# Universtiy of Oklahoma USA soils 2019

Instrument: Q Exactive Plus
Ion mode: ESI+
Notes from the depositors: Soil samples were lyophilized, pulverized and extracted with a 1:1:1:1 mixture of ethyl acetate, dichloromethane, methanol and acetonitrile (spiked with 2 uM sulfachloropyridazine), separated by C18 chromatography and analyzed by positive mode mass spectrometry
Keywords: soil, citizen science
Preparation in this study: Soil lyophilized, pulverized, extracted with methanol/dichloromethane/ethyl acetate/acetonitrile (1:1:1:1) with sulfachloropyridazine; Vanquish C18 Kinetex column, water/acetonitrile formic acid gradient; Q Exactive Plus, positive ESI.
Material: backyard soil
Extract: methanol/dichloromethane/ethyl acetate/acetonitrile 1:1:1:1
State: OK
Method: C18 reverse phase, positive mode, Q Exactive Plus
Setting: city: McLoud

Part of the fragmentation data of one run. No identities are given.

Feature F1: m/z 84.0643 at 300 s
strong (>30%): 56.050
weak (<5%): 67.029

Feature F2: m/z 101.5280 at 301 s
strong (>30%): 56.965 79.018
medium (5-30%): 70.013 88.023

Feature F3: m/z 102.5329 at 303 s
strong (>30%): 56.965 79.018
medium (5-30%): 70.013 88.023

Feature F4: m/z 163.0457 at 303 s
strong (>30%): 140.030 163.046
medium (5-30%): 80.946 84.960 116.966 122.019 138.034 139.982
weak (<5%): 105.034

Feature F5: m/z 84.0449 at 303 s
strong (>30%): 84.045
medium (5-30%): 56.050
weak (<5%): 77.895

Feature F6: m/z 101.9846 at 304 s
strong (>30%): 56.965 79.018
medium (5-30%): 70.013 88.023

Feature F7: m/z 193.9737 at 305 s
strong (>30%): 135.044
medium (5-30%): 58.066 107.049
weak (<5%): 70.074 152.947

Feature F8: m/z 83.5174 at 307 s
strong (>30%): 56.050
medium (5-30%): 51.613 53.154 69.578 70.694 72.225 75.642

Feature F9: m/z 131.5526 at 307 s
strong (>30%): 86.097 99.004 122.019
medium (5-30%): 78.997 80.993 97.008
weak (<5%): 60.987 69.070 104.009 120.024

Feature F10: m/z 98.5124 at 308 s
strong (>30%): 56.965

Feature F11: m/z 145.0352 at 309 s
strong (>30%): 122.019
medium (5-30%): 60.987 78.997 97.008 121.966 145.035
weak (<5%): 62.930 84.960 104.009

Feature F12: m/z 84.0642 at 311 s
strong (>30%): 56.050

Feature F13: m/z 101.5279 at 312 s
strong (>30%): 56.965 79.018
medium (5-30%): 70.013 88.023

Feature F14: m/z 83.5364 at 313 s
strong (>30%): 56.050 70.966 70.969

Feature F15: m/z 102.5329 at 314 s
strong (>30%): 56.965 79.018
medium (5-30%): 70.013 88.023

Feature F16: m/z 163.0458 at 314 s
strong (>30%): 140.030 163.046
medium (5-30%): 80.945 84.960 116.966 122.019 138.034 139.982
weak (<5%): 76.928 105.034

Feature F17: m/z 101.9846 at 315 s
strong (>30%): 56.965 79.018
medium (5-30%): 70.013 88.024

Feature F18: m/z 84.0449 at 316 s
strong (>30%): 84.045
medium (5-30%): 56.050
weak (<5%): 55.055

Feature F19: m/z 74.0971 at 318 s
strong (>30%): 74.097
medium (5-30%): 56.050 57.034
weak (<5%): 57.071 57.987 60.047

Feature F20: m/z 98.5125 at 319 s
strong (>30%): 56.965

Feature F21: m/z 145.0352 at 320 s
strong (>30%): 122.019
medium (5-30%): 78.997 97.008 121.966 145.035
weak (<5%): 60.987 62.930 104.009 140.030

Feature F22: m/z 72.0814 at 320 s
strong (>30%): 55.055 72.081
medium (5-30%): 57.058
weak (<5%): 51.906 55.019 63.359

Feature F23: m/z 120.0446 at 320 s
strong (>30%): 102.092
medium (5-30%): 74.061 115.912 120.044

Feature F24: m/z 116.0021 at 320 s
strong (>30%): 70.066
medium (5-30%): 56.966 70.893
weak (<5%): 60.045 71.050 74.024 75.002 88.076 98.060

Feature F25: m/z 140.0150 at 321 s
strong (>30%): 56.966 74.097
medium (5-30%): 114.089 116.972
weak (<5%): 57.936 113.010

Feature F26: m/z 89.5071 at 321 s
strong (>30%): 72.081
medium (5-30%): 61.029 72.045

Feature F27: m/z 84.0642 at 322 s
strong (>30%): 56.050
weak (<5%): 54.009 67.055

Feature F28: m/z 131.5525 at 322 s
strong (>30%): 86.097 99.004 122.019
medium (5-30%): 97.008
weak (<5%): 60.987 69.070 78.998 80.993 104.009

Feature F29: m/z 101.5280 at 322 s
strong (>30%): 56.965 79.018
medium (5-30%): 70.013 88.024
weak (<5%): 59.061

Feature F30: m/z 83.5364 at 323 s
strong (>30%): 56.050
medium (5-30%): 55.055 55.231

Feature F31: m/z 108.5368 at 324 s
strong (>30%): 56.966 86.007
medium (5-30%): 67.055 68.050 88.953 95.012

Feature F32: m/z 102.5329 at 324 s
strong (>30%): 56.965 79.018
medium (5-30%): 70.013 88.024

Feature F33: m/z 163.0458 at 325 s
strong (>30%): 140.030 163.046
medium (5-30%): 80.946 84.960 116.966 122.019 138.034 139.982
weak (<5%): 70.952 105.034

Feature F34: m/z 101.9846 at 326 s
strong (>30%): 56.965 79.018
medium (5-30%): 70.013 88.023

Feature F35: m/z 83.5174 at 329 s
strong (>30%): 55.055 56.050 71.087

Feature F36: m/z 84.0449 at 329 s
strong (>30%): 84.045
medium (5-30%): 56.050

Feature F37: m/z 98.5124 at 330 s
strong (>30%): 56.965
weak (<5%): 70.066

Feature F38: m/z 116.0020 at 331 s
strong (>30%): 70.066
medium (5-30%): 56.965
weak (<5%): 58.066 60.045 70.954 70.957 71.050 74.024 74.061 88.076

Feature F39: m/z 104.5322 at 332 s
strong (>30%): 60.958 81.015
medium (5-30%): 58.066 60.082 72.010 90.020
weak (<5%): 61.040 86.096 97.008

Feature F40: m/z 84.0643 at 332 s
strong (>30%): 56.050
weak (<5%): 68.050
